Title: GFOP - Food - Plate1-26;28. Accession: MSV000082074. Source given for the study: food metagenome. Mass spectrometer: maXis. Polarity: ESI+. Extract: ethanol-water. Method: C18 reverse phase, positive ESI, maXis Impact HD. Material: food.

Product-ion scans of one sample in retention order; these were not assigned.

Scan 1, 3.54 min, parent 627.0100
Peak m/z	86.098	101.071	129.100	181.107	225.126	239.151	241.132	242.151	433.213	541.005	542.010	548.243	560.014	565.800	623.037	624.034	625.049	627.009
Abund	13	5	12	5	8	6	9	5	8	5	5	5	6	6	18	100	9	39

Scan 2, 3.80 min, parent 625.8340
Peak m/z	331.958	393.972	415.974	455.985	475.993	477.989	478.986	540.009	541.008	558.017	559.018	622.030	623.033	624.034
Abund	2	3	2	3	4	5	2	10	8	4	3	52	100	17

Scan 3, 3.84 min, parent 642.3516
Peak m/z	70.066	86.095	129.103	171.111	190.080	199.108	226.117	243.145	295.139	303.166	313.153	315.129	356.228	384.189	491.273	513.231	626.308	642.350
Abund	30	29	56	100	41	73	42	45	24	44	40	30	29	35	23	49	24	94

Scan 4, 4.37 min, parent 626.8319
Peak m/z	120.078	129.103	159.093	311.086	333.062	393.989	541.014	542.005	559.023	623.032	623.957	624.033	625.040
Abund	3	14	5	4	6	4	9	5	4	43	5	100	10

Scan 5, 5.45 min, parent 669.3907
Peak m/z	70.067	86.097	129.103	135.003	173.127	183.147	201.122	211.135	226.119	272.162	325.187	456.226	457.232	540.001	569.316	622.028	623.036	640.350
Abund	8	14	15	5	10	11	11	7	20	10	28	14	5	5	8	100	13	14

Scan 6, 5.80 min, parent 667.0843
Peak m/z	129.103	173.130	183.149	211.141	226.119	272.171	325.183	456.221	540.013	622.029	623.023	640.346
Abund	5	8	7	5	13	8	10	10	7	100	13	7

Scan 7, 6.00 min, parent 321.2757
Peak m/z	127.073	139.070	209.151	210.152	321.279
Abund	4	3	100	11	15

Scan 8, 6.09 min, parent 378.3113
Peak m/z	95.059	122.085	305.233	305.296	306.300	307.309	332.306	333.311	334.322	335.325	343.272	378.312
Abund	5	5	4	100	33	3	59	13	22	7	5	78

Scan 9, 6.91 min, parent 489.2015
Peak m/z	98.987	145.063	147.081	184.072	201.052	453.227	454.229	489.202
Abund	5	3	12	6	3	25	7	100

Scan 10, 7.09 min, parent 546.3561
Peak m/z	86.097	104.106	124.998	146.982	184.073	185.076	339.289	340.294	485.263	486.268	505.204	507.246	523.214	524.217	528.346	544.338	546.356
Abund	4	16	4	18	100	6	14	3	13	3	5	5	13	3	3	6	18

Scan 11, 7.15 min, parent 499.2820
Peak m/z	104.106	120.966	184.073	195.001	228.977	308.944	339.222	339.289	340.294	363.286	364.970	441.237	457.202	459.248	460.252	475.214	476.217	493.223
Abund	7	6	34	9	9	8	7	45	7	6	7	11	10	95	13	100	24	10

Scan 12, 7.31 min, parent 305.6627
Peak m/z	86.098	104.108	112.991	124.999	131.001	136.929	139.030	149.012	154.940	162.948	172.950	180.956	184.073	190.963	198.968	216.980	228.980	240.100
Abund	15	34	15	21	23	13	11	17	19	11	13	20	100	10	25	21	14	12

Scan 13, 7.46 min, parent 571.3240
Peak m/z	184.073	511.276	554.382	571.325
Abund	25	2	2	100

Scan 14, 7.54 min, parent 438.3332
Peak m/z	114.066	126.070	150.063	152.082	335.272	339.288	360.299	361.310	362.317	363.319	378.314	392.330	406.307	407.309	420.318	438.333
Abund	6	2	2	3	4	2	19	2	30	9	3	4	100	29	3	6

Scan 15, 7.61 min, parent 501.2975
Peak m/z	120.964	145.997	176.992	195.002	210.968	228.978	308.944	341.307	342.306	364.972	381.304	443.253	461.265	462.268	463.267	477.232	478.232	495.242
Abund	4	4	3	11	3	8	13	45	13	6	5	14	100	12	5	19	5	8

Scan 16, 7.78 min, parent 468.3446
Peak m/z	89.058	98.986	155.011	283.177	294.316	295.320	312.326	313.329	392.293	393.291	448.321	466.329	466.530
Abund	3	2	7	3	100	22	23	4	6	2	3	13	5

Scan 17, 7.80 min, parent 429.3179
Peak m/z	336.302	337.304	414.312	426.357	429.319
Abund	17	8	4	3	100

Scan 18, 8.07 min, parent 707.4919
Peak m/z	133.086	184.073	247.206	291.233	707.491
Abund	1	4	1	2	100

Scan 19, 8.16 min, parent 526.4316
Peak m/z	89.059	133.087	184.072	327.203	341.176	341.303	342.183	523.611
Abund	55	100	78	96	84	44	56	45

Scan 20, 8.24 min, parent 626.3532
Peak m/z	110.072	120.079	136.073	205.116	250.118	298.255	411.342	412.342	439.334	478.991	540.005	541.010	542.009	559.020	622.027	623.032	623.376	624.033
Abund	4	3	4	5	4	6	17	5	3	4	4	11	3	3	6	100	4	28

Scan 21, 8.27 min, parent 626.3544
Peak m/z	118.088	120.080	136.077	205.117	231.124	298.255	411.341	412.344	439.334	476.996	478.998	541.006	553.386	559.025	622.028	623.033	624.033	626.351
Abund	3	3	4	6	5	7	18	6	3	2	3	8	2	3	3	100	25	3

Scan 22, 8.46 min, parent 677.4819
Peak m/z	184.072	367.197	677.482
Abund	23	3	100

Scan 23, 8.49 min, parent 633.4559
Peak m/z	110.072	136.075	184.077	205.116	223.149	231.122	324.273	353.266	437.354	465.355	580.393	633.456
Abund	4	3	4	3	3	4	4	6	10	3	3	100

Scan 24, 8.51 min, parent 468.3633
Peak m/z	343.192	364.333	365.336	366.349	466.535	468.364
Abund	4	100	26	3	31	4

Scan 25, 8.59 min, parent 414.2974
Peak m/z	114.065	116.976	124.087	125.043	125.095	130.998	132.105	132.996	158.074	159.078	160.070	312.293	337.199	341.234	342.239	380.309	381.312	414.298
Abund	6	2	5	4	4	16	3	3	56	3	7	3	7	26	6	9	2	100

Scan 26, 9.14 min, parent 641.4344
Peak m/z	157.106	184.074	473.278	641.434
Abund	4	6	4	100

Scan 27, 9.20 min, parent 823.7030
Peak m/z	184.073	423.345	424.348	425.352
Abund	24	100	25	3

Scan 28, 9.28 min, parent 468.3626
Peak m/z	364.331	365.341	453.317	466.536
Abund	29	9	9	100

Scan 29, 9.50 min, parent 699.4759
Peak m/z	184.073	313.277	339.288	699.478
Abund	15	5	7	100

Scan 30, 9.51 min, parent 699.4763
Peak m/z	184.073	339.290	561.309	697.393	699.478
Abund	11	7	4	4	100

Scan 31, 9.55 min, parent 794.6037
Peak m/z	146.980	184.073	185.077	186.080	307.304	589.564	605.549	606.554	607.555	653.552	735.532	736.531	791.628	792.598	794.603
Abund	9	100	10	2	4	2	2	7	2	3	13	7	3	3	15

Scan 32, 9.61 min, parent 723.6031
Peak m/z	184.073	185.078	364.262	720.549	720.584	721.472	721.569	723.602
Abund	29	2	1	2	2	1	2	100

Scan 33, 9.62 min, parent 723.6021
Peak m/z	184.073	185.078	361.276	720.564	721.469	721.560	723.602
Abund	100	8	3	4	3	4	77

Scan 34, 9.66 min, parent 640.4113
Peak m/z	264.269	283.267	617.402	640.411
Abund	6	6	7	100

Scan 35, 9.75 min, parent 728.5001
Peak m/z	184.073	185.079	337.269	338.294	339.288	340.295	447.294	505.335	726.488	728.495
Abund	46	3	2	2	7	3	3	2	2	100

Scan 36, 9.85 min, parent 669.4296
Peak m/z	184.071	283.272	646.427	667.401	669.427
Abund	18	4	8	30	100

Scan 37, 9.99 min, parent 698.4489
Peak m/z	184.073	185.078	337.276	339.288	417.244	638.446	675.446	675.948	676.459	698.451
Abund	58	3	3	9	2	2	5	4	2	100

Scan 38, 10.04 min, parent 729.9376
Peak m/z	126.054	138.054	144.064	168.066	184.072	186.076	204.087	252.269	264.269	265.271	282.278	337.273	339.291	407.169	530.531	548.541	549.545	727.477
Abund	31	23	36	7	92	70	67	9	100	25	15	10	26	8	13	54	18	7

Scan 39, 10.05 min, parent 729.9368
Peak m/z	126.054	138.054	144.065	168.066	184.073	186.075	187.080	204.086	205.089	252.269	264.267	265.273	282.279	339.289	407.166	530.529	548.541	549.546
Abund	42	26	45	16	65	67	7	89	11	9	100	19	18	16	8	13	41	20

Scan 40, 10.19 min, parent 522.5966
Peak m/z	184.072	270.317	381.336	520.584	522.597
Abund	13	3	2	3	100

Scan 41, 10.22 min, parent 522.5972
Peak m/z	184.073	270.317	520.577	522.597
Abund	12	3	3	100

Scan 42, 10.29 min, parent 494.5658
Peak m/z	184.073	336.804	492.554	494.567
Abund	7	4	12	100

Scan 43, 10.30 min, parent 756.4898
Peak m/z	164.011	184.073	185.068	204.083	264.268	282.282	294.316	463.081	475.286	533.329	548.551	591.381	619.473	707.427	733.490	733.988	734.491	756.492
Abund	2	33	2	2	5	1	2	1	2	2	1	2	3	1	7	3	1	100

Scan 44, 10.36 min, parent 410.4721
Peak m/z	86.096	184.072	186.229	264.266	410.472
Abund	2	12	2	3	100

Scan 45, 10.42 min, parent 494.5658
Peak m/z	184.071	336.806	492.551	494.567
Abund	7	4	14	100

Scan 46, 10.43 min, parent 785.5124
Peak m/z	184.073	185.074	762.512	785.513
Abund	100	4	3	82

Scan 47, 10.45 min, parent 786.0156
Peak m/z	164.007	184.073	185.076	475.284	603.531	605.550	645.485	646.490	647.509	648.506	743.467	744.471	762.514	786.015
Abund	2	80	5	2	2	2	8	4	4	2	3	2	4	100

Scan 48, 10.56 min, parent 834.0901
Peak m/z	117.089	157.100	157.122	175.131	184.073	371.243	389.253	447.293	505.333	563.379	564.383	621.421	679.459	737.500	795.539	830.055	830.562	831.556
Abund	24	13	14	13	100	19	17	35	23	32	19	21	27	23	17	40	71	13

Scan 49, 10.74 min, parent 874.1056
Peak m/z	117.093	157.116	184.072	233.175	447.297	505.327	523.466	549.488	563.376	577.519	603.530	621.416	679.469	737.497	795.548	871.732	872.592	874.102
Abund	1	1	1	1	1	2	1	1	2	1	1	2	1	1	2	1	7	100

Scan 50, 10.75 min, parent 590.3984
Peak m/z	310.309	380.248	389.249	587.555	590.398
Abund	5	3	4	7	100

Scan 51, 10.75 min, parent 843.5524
Peak m/z	87.044	99.080	184.074	200.120	417.249	475.287	523.472	533.333	591.367	649.414	699.531	707.454	765.498	820.552	821.077	821.551	841.584	843.556
Abund	3	1	3	1	2	2	2	2	2	3	2	2	1	2	2	1	1	100

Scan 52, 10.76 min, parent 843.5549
Peak m/z	87.045	157.123	184.073	200.123	417.245	475.284	533.327	591.363	592.376	649.409	650.409	707.454	765.496	820.543	821.054	841.074	841.579	843.555
Abund	2	1	3	1	1	2	2	2	1	1	1	2	1	2	1	1	1	100

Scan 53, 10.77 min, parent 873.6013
Peak m/z	117.091	175.134	184.073	273.187	302.207	389.249	447.299	505.342	549.495	563.380	577.523	621.416	679.456	795.550	843.559	853.584	871.134	873.602
Abund	1	1	2	1	1	2	1	2	1	2	1	1	1	1	1	1	1	100

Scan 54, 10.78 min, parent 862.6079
Peak m/z	117.090	157.103	175.133	184.073	186.126	331.212	389.253	447.291	505.336	563.376	621.418	679.455	737.491	858.576	859.080	859.578	860.079	860.590
Abund	16	14	17	10	18	9	12	21	10	19	17	14	12	42	100	61	35	12

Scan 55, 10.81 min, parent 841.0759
Peak m/z	184.072	475.278	533.328	591.358	599.503	707.457	708.461	765.495	820.555	821.060	822.059	823.536	838.644	841.079
Abund	100	91	75	55	44	42	45	82	99	63	51	80	60	82

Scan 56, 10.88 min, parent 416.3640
Peak m/z	122.072	135.081	150.067	151.075	152.079	153.086	164.083	177.088	191.107	205.124	416.366
Abund	2	3	16	100	16	2	3	5	18	4	27

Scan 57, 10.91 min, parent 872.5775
Peak m/z	87.046	229.138	258.161	417.238	475.280	523.471	533.328	549.495	550.492	591.366	592.390	649.412	707.463	823.540	849.565	850.078	870.582	872.574
Abund	2	1	1	1	2	2	2	2	1	2	1	2	3	1	1	2	1	100

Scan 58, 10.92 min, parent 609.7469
Peak m/z	282.313	472.376	607.520	609.745
Abund	3	5	5	100

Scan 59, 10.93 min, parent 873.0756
Peak m/z	184.074	417.245	475.288	523.473	524.477	533.331	549.488	551.504	591.375	592.378	707.463	708.457	765.492	823.543	849.573	870.602	871.093	873.077
Abund	1	2	3	3	1	2	1	1	3	1	3	1	2	2	2	2	1	100

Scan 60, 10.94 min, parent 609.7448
Peak m/z	282.316	563.378	607.388	607.522	609.747
Abund	3	3	3	3	100

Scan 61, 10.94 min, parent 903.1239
Peak m/z	159.137	186.124	389.243	447.292	505.331	549.480	563.371	601.519	621.422	679.465	736.495	737.502	738.512	872.586	899.770	901.613	903.126
Abund	1	1	1	1	2	2	1	1	2	3	1	3	1	2	1	11	100

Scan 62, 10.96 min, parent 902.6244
Peak m/z	117.092	157.105	175.133	389.253	447.294	505.323	563.374	621.402	679.464	737.512	795.544	872.582	873.087	899.757	902.622
Abund	1	1	1	1	1	1	2	1	2	1	2	2	1	1	100

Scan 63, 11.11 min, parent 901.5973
Peak m/z	87.045	157.125	359.201	417.243	475.288	533.323	549.488	591.364	649.404	650.404	707.457	708.459	765.496	766.513	823.541	899.083	899.614	901.597
Abund	2	1	1	1	2	2	1	2	2	1	2	1	2	1	1	1	1	100

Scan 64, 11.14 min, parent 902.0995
Peak m/z	87.044	157.119	200.123	475.285	533.328	591.362	649.421	707.458	765.480	765.512	766.501	878.601	879.094	881.576	899.107	899.629	899.753	902.098
Abund	2	1	1	2	2	1	2	2	2	2	1	1	1	1	1	2	1	100

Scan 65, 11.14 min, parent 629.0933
Peak m/z	438.290	447.291	563.393	629.092
Abund	3	3	3	100

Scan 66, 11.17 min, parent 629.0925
Peak m/z	117.091	380.250	563.373	585.535	621.414	626.388	627.516	629.093
Abund	1	2	2	2	2	2	1	100

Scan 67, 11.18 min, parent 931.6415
Peak m/z	157.111	233.174	505.338	795.543	931.642
Abund	2	2	2	2	100

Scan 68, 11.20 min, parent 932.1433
Peak m/z	157.119	233.171	371.242	447.292	563.389	621.421	679.452	737.501	930.615	932.146
Abund	1	2	1	2	2	2	2	2	15	100

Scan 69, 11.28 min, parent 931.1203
Peak m/z	87.043	117.087	157.105	417.247	447.292	475.281	531.313	533.329	591.369	649.408	765.498	766.500	823.537	908.125	928.143	928.637	929.137	931.120
Abund	1	1	1	2	1	2	1	1	1	2	2	1	1	1	1	2	2	100

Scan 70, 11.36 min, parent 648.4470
Peak m/z	264.267	389.252	645.500	648.439
Abund	5	4	4	100

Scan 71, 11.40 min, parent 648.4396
Peak m/z	264.267	496.335	560.503	648.440
Abund	2	2	2	100

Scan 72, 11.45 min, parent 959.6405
Peak m/z	87.045	200.122	206.140	475.289	591.375	592.368	707.456	823.532	853.583	957.152	957.670	959.635
Abund	2	2	2	2	2	2	2	3	2	3	2	100

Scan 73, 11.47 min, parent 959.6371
Peak m/z	99.081	200.120	417.250	533.329	534.333	591.375	707.451	765.503	957.167	957.660	959.639
Abund	2	2	2	3	1	2	3	2	3	3	100

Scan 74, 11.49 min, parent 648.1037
Peak m/z	264.266	438.287	447.294	505.332	632.093	648.106
Abund	2	1	1	1	2	100
